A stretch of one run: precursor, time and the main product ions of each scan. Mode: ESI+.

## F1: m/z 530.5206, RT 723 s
158.962 9
159.970 5
226.951 64
270.155 6
280.275 6
329.123 6
394.948 6
486.292 5
525.284 6
527.296 7
528.492 7
528.550 6
528.652 5
530.527 100

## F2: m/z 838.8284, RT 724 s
158.968 17
226.952 100
265.963 13
294.938 12
362.930 21
430.915 41
469.917 16
498.903 28
537.906 9
566.891 42
634.879 15
702.861 46
770.849 10
772.498 19

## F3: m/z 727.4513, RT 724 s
226.949 13
265.965 10
320.857 11
437.787 9
493.265 10
634.882 14
657.375 10
685.431 77
686.436 36
687.429 10
709.483 10
724.470 11
725.421 15
727.462 100

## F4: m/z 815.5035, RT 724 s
226.952 30
297.841 10
349.185 10
485.310 11
522.596 10
535.322 10
671.430 11
798.284 11
801.256 11
812.526 13
813.238 12
813.481 12
813.567 11
815.513 100

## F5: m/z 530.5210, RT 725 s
158.963 3
226.952 14
325.062 3
362.926 3
364.093 1
430.913 1
451.793 1
504.422 1
519.154 2
526.302 2
527.290 2
527.815 1
528.549 3
530.528 100

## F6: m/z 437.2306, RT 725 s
72.955 5
108.081 7
130.001 6
173.073 7
261.121 5
263.135 6
291.117 6
301.177 7
395.332 5
411.234 11
434.752 6
435.229 6
435.309 6
437.237 100

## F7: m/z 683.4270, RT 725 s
129.988 7
158.963 9
226.951 17
265.966 8
279.023 7
362.927 6
390.868 7
393.040 7
457.306 6
549.245 6
608.410 6
613.350 10
613.442 7
683.432 100

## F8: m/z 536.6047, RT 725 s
147.061 17
226.952 23
239.097 11
265.963 26
281.046 32
282.052 16
283.056 11
299.059 19
344.976 17
503.101 21
505.111 11
534.568 21
534.606 18
536.612 100

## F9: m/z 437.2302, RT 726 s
158.965 4
163.989 3
200.204 3
220.125 3
226.947 5
314.330 3
320.860 5
367.207 3
374.267 3
434.214 5
434.286 3
435.229 6
435.361 3
437.234 100

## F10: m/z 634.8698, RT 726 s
122.099 21
130.157 10
158.964 36
226.950 100
243.949 11
265.961 12
294.943 22
362.926 40
363.923 10
430.913 73
447.264 10
498.905 10
631.455 17
632.275 13

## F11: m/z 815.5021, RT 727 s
226.950 20
270.975 6
301.855 5
403.768 5
420.299 5
430.916 8
531.340 5
634.869 6
652.447 5
694.159 5
802.724 5
812.289 5
813.695 5
815.512 100

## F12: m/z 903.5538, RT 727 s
158.966 16
226.951 100
265.966 19
283.260 14
294.937 13
362.926 34
396.420 16
430.911 33
566.881 19
575.251 14
634.872 36
770.847 29
901.763 15
903.563 66

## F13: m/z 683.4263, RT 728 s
177.145 8
188.035 10
226.946 14
232.089 9
362.937 10
430.908 8
493.197 9
495.261 8
513.238 9
546.489 14
597.324 12
613.345 19
681.399 12
683.436 100

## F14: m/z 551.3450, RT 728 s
254.283 10
256.262 6
268.303 6
298.311 7
430.921 9
481.264 15
481.318 6
493.564 6
508.546 100
509.548 23
510.548 10
548.481 7
549.479 6
551.353 76

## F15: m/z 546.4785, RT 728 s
158.964 10
265.953 10
319.126 11
329.253 9
331.177 9
362.925 9
416.757 11
442.324 9
481.266 17
542.886 11
543.115 12
544.400 9
544.547 32
546.483 100

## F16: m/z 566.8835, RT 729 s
158.963 32
226.952 69
282.313 12
294.937 15
362.929 100
363.926 12
364.928 14
430.917 31
498.899 12
522.550 18
530.525 18
564.608 13
565.331 19
565.378 12

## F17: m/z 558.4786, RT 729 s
168.142 7
216.915 6
353.064 6
377.160 7
457.283 9
486.244 7
487.298 7
496.670 6
509.547 11
510.551 14
511.554 7
515.320 8
556.315 6
558.486 100

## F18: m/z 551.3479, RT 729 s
127.046 4
129.987 4
232.126 5
256.262 7
284.293 5
317.139 4
464.511 5
479.296 4
481.263 13
508.543 100
509.549 30
548.575 5
548.861 5
551.353 60

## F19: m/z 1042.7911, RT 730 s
158.962 15
226.951 100
265.966 16
362.929 51
430.920 51
498.902 19
530.527 29
531.541 25
534.488 13
634.883 22
770.843 18
771.853 12
838.831 20
906.822 32

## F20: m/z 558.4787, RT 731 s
145.069 3
182.905 3
216.924 2
256.186 3
313.175 3
487.329 2
504.865 2
510.553 5
515.319 2
533.685 3
555.559 3
555.593 3
556.548 2
558.486 100

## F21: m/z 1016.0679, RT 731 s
226.953 8
265.968 11
362.927 6
366.964 5
426.821 4
508.544 100
508.683 4
509.548 41
510.549 9
511.558 5
702.878 4
741.883 6
770.857 4
777.125 5

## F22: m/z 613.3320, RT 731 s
108.082 100
254.288 29
270.984 38
283.305 28
311.932 24
336.943 29
338.974 23
376.202 23
430.918 24
474.940 30
533.335 27
609.677 22
610.459 23
610.630 34

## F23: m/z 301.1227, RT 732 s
165.016 60
177.116 55
184.888 48
232.975 58
258.193 69
258.279 100
284.186 62
299.109 78
299.182 38
299.208 54

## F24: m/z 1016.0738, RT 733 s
226.954 15
243.937 6
254.954 6
265.961 18
334.001 6
336.932 8
362.922 6
420.838 5
504.663 5
508.545 100
509.546 55
510.548 15
522.588 5
860.958 5

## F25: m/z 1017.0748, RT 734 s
158.971 5
226.953 23
265.962 13
353.164 6
466.536 5
472.901 9
508.545 100
509.549 32
510.559 16
543.935 5
598.547 5
634.873 5
881.329 5
911.792 5

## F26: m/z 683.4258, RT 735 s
158.966 6
174.104 6
226.952 10
265.962 10
266.253 6
326.223 7
363.942 11
410.124 6
464.076 7
511.230 6
520.587 6
613.339 12
634.926 6
683.435 100

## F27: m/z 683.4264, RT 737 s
127.036 5
158.963 5
226.952 9
436.409 6
447.897 7
509.535 5
514.294 5
520.578 5
522.590 5
523.596 5
602.034 5
613.350 10
681.401 8
683.432 100

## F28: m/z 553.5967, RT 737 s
159.975 4
270.320 6
294.935 6
352.914 5
430.917 6
464.529 7
508.544 100
509.547 40
510.551 15
534.567 6
550.616 9
551.354 46
551.628 5
551.835 8

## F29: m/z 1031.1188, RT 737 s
158.963 6
172.981 7
226.953 26
265.960 11
346.208 6
431.914 6
479.949 6
520.586 6
522.595 100
523.596 36
524.599 15
760.821 6
899.842 6
994.818 6

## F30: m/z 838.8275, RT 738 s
226.953 100
362.927 23
393.275 10
401.943 11
430.914 47
498.897 27
537.905 15
566.889 68
567.918 11
634.878 48
702.862 50
770.856 24
771.494 14
772.473 10

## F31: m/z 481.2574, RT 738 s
118.057 7
122.094 6
254.285 9
282.321 5
362.845 6
370.333 8
371.331 5
433.296 6
441.296 9
442.301 8
464.515 9
478.336 5
479.243 10
481.262 100

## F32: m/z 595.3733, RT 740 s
158.967 9
209.113 8
213.112 8
226.950 16
362.924 15
394.955 8
493.547 10
525.284 18
526.293 14
530.531 9
593.337 9
593.368 11
593.414 11
595.382 100

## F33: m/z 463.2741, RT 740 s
158.964 73
170.091 20
184.894 23
226.949 100
227.956 33
242.281 23
256.965 19
326.884 20
358.152 20
360.208 20
371.226 25
393.209 28
395.214 28
460.301 20

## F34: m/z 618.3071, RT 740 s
108.082 24
238.192 15
315.059 100
316.061 53
317.054 51
333.066 93
334.076 15
335.067 34
521.224 87
522.222 17
523.219 35
577.283 72
578.286 28
579.282 35

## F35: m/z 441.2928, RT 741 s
226.954 13
315.107 11
315.164 9
351.199 8
373.100 8
406.223 9
406.717 8
438.241 35
438.307 10
438.448 10
438.485 11
439.241 16
439.341 9
441.296 100

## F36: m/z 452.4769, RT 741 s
227.206 7
228.236 8
229.226 5
256.264 5
274.154 5
292.769 5
298.301 5
367.150 5
371.207 6
395.762 5
410.032 5
449.300 9
450.251 5
452.482 100

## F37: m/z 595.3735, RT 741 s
158.963 6
164.076 4
226.953 12
282.316 8
331.175 5
362.926 11
430.918 4
456.835 4
492.549 8
525.291 13
592.402 5
592.649 5
593.364 9
595.380 100

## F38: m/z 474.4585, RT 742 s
165.016 73
200.955 100
226.960 59
268.952 76
270.982 59
337.206 49
433.437 60
441.269 66
447.303 58
460.276 55
471.270 76
471.312 98
472.276 71
472.530 63

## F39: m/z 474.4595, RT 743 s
132.984 7
157.103 8
200.954 8
270.980 7
291.889 7
305.162 6
351.200 6
439.875 7
471.312 12
471.356 7
471.484 5
472.330 7
472.807 5
474.461 100

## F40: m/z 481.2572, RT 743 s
129.988 5
158.967 6
226.253 6
226.951 8
240.258 5
287.147 5
311.215 5
327.047 5
441.293 19
441.350 5
447.072 5
451.171 5
465.526 5
481.261 100

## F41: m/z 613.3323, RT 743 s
108.080 14
135.002 9
249.216 9
282.311 13
284.314 10
310.317 10
498.888 9
610.653 15
611.215 9
611.279 10
611.349 15
611.409 11
611.645 14
613.337 100

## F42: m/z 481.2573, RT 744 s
105.073 6
127.036 5
158.965 5
189.090 5
226.953 5
328.358 5
343.223 5
362.952 6
441.294 11
452.501 5
478.546 5
479.236 6
479.301 6
481.263 100

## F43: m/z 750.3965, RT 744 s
53.031 7
216.918 9
226.951 8
362.929 8
683.429 13
693.354 8
709.379 100
710.383 84
711.379 87
712.388 29
713.377 11
746.851 28
747.518 10
747.851 31

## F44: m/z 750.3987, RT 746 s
226.949 12
522.604 3
654.325 4
683.450 4
693.348 11
704.874 4
709.378 100
710.383 53
711.379 59
712.385 21
713.389 5
746.843 14
747.844 13
750.401 4

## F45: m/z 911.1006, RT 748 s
226.949 100
294.942 10
362.927 42
430.912 18
489.901 11
494.566 25
522.642 10
555.342 10
566.888 13
634.868 23
636.873 16
702.860 18
741.875 12
907.033 11

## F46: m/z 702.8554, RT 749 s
147.116 6
158.964 18
226.952 57
346.169 6
362.926 44
401.942 6
402.226 9
430.915 100
431.915 13
498.902 31
566.891 21
634.875 7
699.407 6
702.859 6

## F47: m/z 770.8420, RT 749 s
158.963 21
226.951 100
227.955 10
294.942 7
362.926 19
430.915 31
470.926 7
498.902 31
499.897 10
566.886 26
634.872 8
636.873 6
702.871 10
707.909 7

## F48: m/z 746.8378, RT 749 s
226.949 3
654.321 2
693.346 5
694.343 2
709.381 100
709.476 2
710.384 36
711.378 17
746.847 6

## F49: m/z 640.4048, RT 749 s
122.099 19
129.985 16
197.973 27
226.950 27
265.958 14
288.149 15
299.106 16
405.021 15
553.309 16
569.324 38
592.365 17
637.375 20
638.376 22
640.410 100

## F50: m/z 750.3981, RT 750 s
693.343 2
709.380 100
710.383 45
711.380 41
712.382 16
713.382 3
750.405 3

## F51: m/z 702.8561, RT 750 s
158.964 23
226.952 90
294.940 8
345.168 12
362.927 37
401.223 7
430.913 100
431.918 18
498.902 29
499.913 6
566.889 26
567.891 8
699.395 7
702.856 8

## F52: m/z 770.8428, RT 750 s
158.965 27
226.952 100
294.945 13
362.927 22
430.910 44
498.902 47
499.907 12
566.884 43
567.900 11
634.875 21
702.854 14
767.524 14
768.641 10
770.849 11

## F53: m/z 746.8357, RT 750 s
226.950 3
693.352 3
709.379 100
710.383 30
711.380 13
746.845 5

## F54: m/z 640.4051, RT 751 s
106.952 18
122.096 17
129.986 15
137.105 17
158.968 18
181.156 17
226.950 44
362.934 35
569.323 20
570.321 23
570.362 16
595.333 16
638.569 16
640.409 100

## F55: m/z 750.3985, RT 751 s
693.341 4
709.374 100
710.377 52
711.373 56
712.375 19
713.376 4
750.398 2

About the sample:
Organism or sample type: Cyanobacteria
Mass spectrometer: maXis
Preparation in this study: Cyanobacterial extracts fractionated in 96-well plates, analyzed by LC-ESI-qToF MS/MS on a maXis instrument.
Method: LC-ESI-qToF MS/MS, maXis
Dataset: Cyanobacteria
Repository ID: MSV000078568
